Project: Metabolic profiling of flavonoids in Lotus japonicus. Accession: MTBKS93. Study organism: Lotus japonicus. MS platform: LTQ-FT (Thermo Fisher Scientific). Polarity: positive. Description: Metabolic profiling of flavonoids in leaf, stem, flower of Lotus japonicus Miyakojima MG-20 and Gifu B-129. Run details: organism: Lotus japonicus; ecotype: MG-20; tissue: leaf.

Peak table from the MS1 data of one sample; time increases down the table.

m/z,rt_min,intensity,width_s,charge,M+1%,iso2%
825.0826,40.41,1.2e4,26,-,-,-
772.9586,40.41,1.0e4,19,-,-,-
305.1435,40.41,9.6e3,34,-,-,-
224.1855,40.41,8.4e3,68,-,-,-
380.0279,40.41,8.1e3,22,-,-,-
281.1704,40.41,7.5e3,124,-,-,-
715.3395,40.41,7.2e3,38,-,-,-
1142.6619,40.41,5.6e3,26,-,-,-
824.6806,40.47,1.8e4,30,-,-,-
381.0354,40.47,1.1e4,57,-,-,-
541.2818,40.47,8.3e3,60,-,-,-
569.8272,40.47,7.0e3,113,-,-,-
824.8824,40.53,2.0e4,23,-,-,-
687.5697,40.53,1.7e4,27,-,-,-
1121.7312,40.53,1.1e4,30,-,-,-
250.2092,40.53,8.4e3,15,-,-,-
229.1410,40.53,7.9e3,45,-,-,-
377.0353,40.53,5.5e3,72,-,-,-
563.3320,40.60,3.5e3,23,-,-,-
280.9250,40.60,2.9e3,30,-,-,-
811.3959,40.66,8.9e3,23,-,-,-
1101.6274,40.66,7.0e3,45,1,79,-
294.2603,40.66,5.6e3,38,-,-,-
1123.8104,40.66,4.0e3,38,-,-,-
570.3140,40.72,5.2e3,42,-,-,-
1124.7999,40.79,5.1e3,60,-,-,-
1103.6628,40.85,1.4e4,738,-,-,-
818.9149,40.85,8.9e3,181,-,-,-
367.5701,40.85,5.2e3,184,-,-,-
271.1854,40.91,1.3e4,30,-,-,-
1087.6820,40.91,6.8e3,97,-,-,-
553.2615,40.91,5.2e3,34,-,-,-
367.5647,40.91,4.8e3,116,-,-,-
1141.6589,40.97,1.9e4,102,-,-,-
1267.6335,40.97,1.5e4,15,-,-,-
1325.6038,40.97,1.4e4,19,-,-,-
405.4595,40.97,1.3e4,37,-,-,-
272.1913,40.97,1.2e4,23,-,-,-
305.1427,40.97,9.0e3,139,-,-,-
281.1734,41.04,5.8e3,90,-,-,-
551.3359,41.04,5.1e3,79,-,-,-
1125.7510,41.04,4.5e3,38,-,-,-
811.3976,41.10,1.2e4,60,-,-,-
374.5502,41.10,5.0e3,60,-,-,-
272.1912,41.22,1.0e4,26,-,-,-
697.3087,41.29,1.1e4,15,-,-,-
1140.6122,41.29,6.4e3,75,1,59,-
281.1674,41.29,4.9e3,94,-,-,-
1125.6096,41.35,5.1e3,45,-,-,-
305.1442,41.41,7.8e3,34,-,-,-
559.8557,41.41,5.5e3,132,-,-,-
563.3371,41.41,4.5e3,45,-,-,-
378.0303,41.47,2.3e4,22,-,-,-
816.9863,41.47,6.5e3,22,-,-,-
280.9242,41.47,4.6e3,26,-,-,-
294.2640,41.53,1.8e4,101,-,-,-
552.3551,41.53,1.0e4,15,-,-,-
609.2584,41.53,6.0e3,30,-,-,-
377.0368,41.53,4.8e3,52,-,-,-
1101.7561,41.53,3.7e3,37,-,-,-
250.2093,41.60,1.1e4,60,-,-,-
229.1408,41.60,5.3e3,23,-,-,-
203.0926,41.60,5.3e3,243,-,-,-
378.0446,41.60,5.2e3,90,-,-,-
375.2332,41.66,6.9e3,196,-,-,-
611.2746,41.66,5.0e3,38,-,-,-
810.8765,41.66,3.3e3,23,-,-,-
224.7390,41.66,3.3e3,49,-,-,-
309.9971,41.72,6.3e3,23,-,-,-
579.1716,41.78,5.7e3,98,-,-,-
376.0291,41.78,4.8e3,15,-,-,-
203.0950,41.85,5.8e3,105,-,-,-
814.9885,41.85,4.5e3,45,-,-,-
551.8551,41.91,1.9e4,132,-,-,-
271.1848,41.91,1.5e4,26,-,-,-
272.1914,41.91,1.3e4,68,-,-,-
541.2820,41.91,8.0e3,26,-,-,-
224.7347,41.91,4.8e3,135,-,-,-
405.4590,41.97,1.5e4,120,-,-,-
553.2619,41.97,6.8e3,38,-,-,-
1123.5270,41.97,5.8e3,143,-,-,-
376.0470,41.97,2.5e3,37,-,-,-
612.2043,42.04,1.9e4,15,-,-,-
405.7096,42.04,6.4e3,120,-,-,-
1124.7908,42.04,5.4e3,71,-,-,-
280.9240,42.10,6.5e3,41,-,-,-
569.8271,42.10,6.5e3,109,-,-,-
224.7345,42.10,4.7e3,19,-,-,-
270.3050,42.16,3.7e3,26,-,-,-
578.3121,42.22,7.6e3,41,-,-,-
609.2587,42.22,7.2e3,128,1,52,-
224.9354,42.22,4.4e3,26,-,-,-
367.5641,42.22,3.4e3,41,-,-,-
375.2260,42.29,6.5e3,109,-,-,-
1101.6264,42.29,5.7e3,34,-,-,-
1121.5758,42.35,9.8e3,41,1,62,-
203.4288,42.41,3.0e3,34,-,-,-
295.2673,42.47,2.9e3,19,-,-,-
570.3256,42.54,2.3e4,249,-,-,-
378.0301,42.60,2.2e4,15,1,24,-
281.1705,42.60,8.1e3,154,-,-,-
305.1426,42.66,1.0e4,154,-,-,-
229.1410,42.66,9.5e3,41,-,-,-
1120.6869,42.66,6.4e3,49,-,-,-
1102.6270,42.66,5.3e3,72,-,-,-
405.7049,42.66,4.1e3,52,-,-,-
267.2357,42.72,8.9e3,19,-,-,-
1141.6594,42.79,1.5e4,30,-,-,-
224.1858,42.79,1.0e4,19,-,-,-
207.1591,42.79,8.6e3,34,-,-,-
814.9867,42.79,5.6e3,30,-,-,-
374.5502,42.79,3.9e3,34,-,-,-
272.1914,42.85,1.2e4,49,-,-,-
229.1411,42.85,1.1e4,27,-,-,-
1124.8036,42.85,6.8e3,83,-,-,-
559.8675,42.85,6.1e3,26,-,-,-
294.2639,42.91,2.1e4,34,-,-,-
540.9474,42.91,1.9e4,206,-,-,-
810.8778,42.91,4.3e3,38,-,-,-
447.0926,42.97,1.2e4,23,-,-,-
1140.6130,42.97,3.3e3,19,-,-,-
559.8635,43.03,8.4e3,49,-,-,-
559.3675,43.03,5.9e3,38,-,-,-
479.1892,43.10,2.0e4,12,-,-,-
967.3459,43.10,6.4e3,19,-,-,-
812.4205,43.29,1.2e4,68,-,-,-
203.0952,43.29,6.0e3,27,-,-,-
270.1415,43.29,4.6e3,135,-,-,-
224.9363,43.29,3.3e3,42,-,-,-
1105.7100,43.35,7.8e3,129,-,-,-
377.0362,43.35,5.0e3,79,-,-,-
561.8650,43.35,4.8e3,109,-,-,-
1113.5469,43.42,1.9e4,19,-,-,-
224.7347,43.42,5.4e3,83,-,-,-
1305.4725,43.48,2.0e4,19,-,-,-
1091.5235,43.48,1.8e4,15,1,60,-
357.1127,43.48,1.7e4,15,-,-,-
545.7833,43.48,1.2e4,15,-,-,-
250.2094,43.48,9.4e3,45,-,-,-
822.4091,43.48,8.2e3,64,-,-,-
270.1373,43.48,6.7e3,124,-,-,-
550.8309,43.48,6.6e3,23,-,-,-
1123.7811,43.48,6.2e3,57,-,-,-
545.7749,43.48,6.2e3,15,-,-,-
551.8446,43.48,5.9e3,135,-,-,-
367.2382,43.48,4.6e3,26,-,-,-
374.8964,43.54,1.6e4,452,3,41,-
405.7101,43.54,6.1e3,83,-,-,-
712.3237,43.61,2.0e4,18,2,91,-
559.3540,43.61,6.2e3,222,-,-,-
367.5642,43.61,5.8e3,53,-,-,-
379.0327,43.61,4.9e3,56,-,-,-
271.1848,43.73,1.6e4,22,-,-,-
1121.5744,43.73,1.2e4,19,1,92,-
1125.6133,43.73,7.3e3,75,-,-,-
1185.6490,43.73,6.6e3,22,-,-,-
1102.6297,43.73,4.5e3,41,-,-,-
945.5068,43.85,1.8e4,15,1,52,-
1077.5086,43.85,1.5e4,15,-,-,-
1099.5311,43.85,1.1e4,30,1,88,-
541.2815,43.85,1.1e4,94,-,-,-
224.1857,43.85,9.4e3,30,-,-,-
1123.5515,43.85,5.9e3,48,-,-,-
609.3003,43.85,4.8e3,37,-,-,-
294.2639,43.91,1.7e4,33,-,-,-
1103.2150,43.91,5.1e3,33,-,-,-
821.9085,43.97,1.9e4,63,-,-,-
281.1705,43.97,9.5e3,240,-,-,-
375.2300,43.97,7.5e3,101,-,-,-
281.1729,43.97,6.4e3,71,-,-,-
367.5646,43.97,5.5e3,41,-,-,-
563.3507,43.97,5.4e3,112,-,-,-
1101.7557,43.97,4.7e3,34,-,-,-
224.7387,43.97,3.8e3,113,-,-,-
252.2170,43.97,3.0e3,38,-,-,-
728.3113,44.04,2.1e4,15,-,-,-
272.1914,44.10,1.3e4,56,-,-,-
559.8645,44.10,9.9e3,161,-,-,-
267.2359,44.10,8.1e3,60,-,-,-
203.0943,44.10,6.1e3,49,-,-,-
610.2602,44.10,5.8e3,46,-,-,-
224.7346,44.10,5.1e3,35,-,-,-
374.5507,44.10,4.0e3,48,-,-,-
1123.8851,44.16,3.3e3,39,-,-,-
1123.4413,44.16,3.0e3,34,-,-,-
1323.6240,44.22,2.3e4,19,-,-,-
249.2034,44.22,1.5e4,19,-,-,-
280.9165,44.22,8.6e3,150,-,-,-
943.5287,44.22,7.5e3,15,-,-,-
1124.5414,44.22,5.2e3,86,-,-,-
1146.7077,44.22,4.4e3,50,-,-,-
250.2093,44.29,8.6e3,23,-,-,-
1123.7984,44.29,7.1e3,270,1,84,-
562.3664,44.29,5.2e3,35,-,-,-
1104.6630,44.29,3.7e3,61,-,-,-
294.2639,44.35,2.0e4,27,-,-,-
229.1409,44.35,6.6e3,63,-,-,-
668.2200,44.41,1.3e4,19,-,-,-
207.1592,44.41,9.4e3,67,-,-,-
224.1856,44.41,8.3e3,37,-,-,-
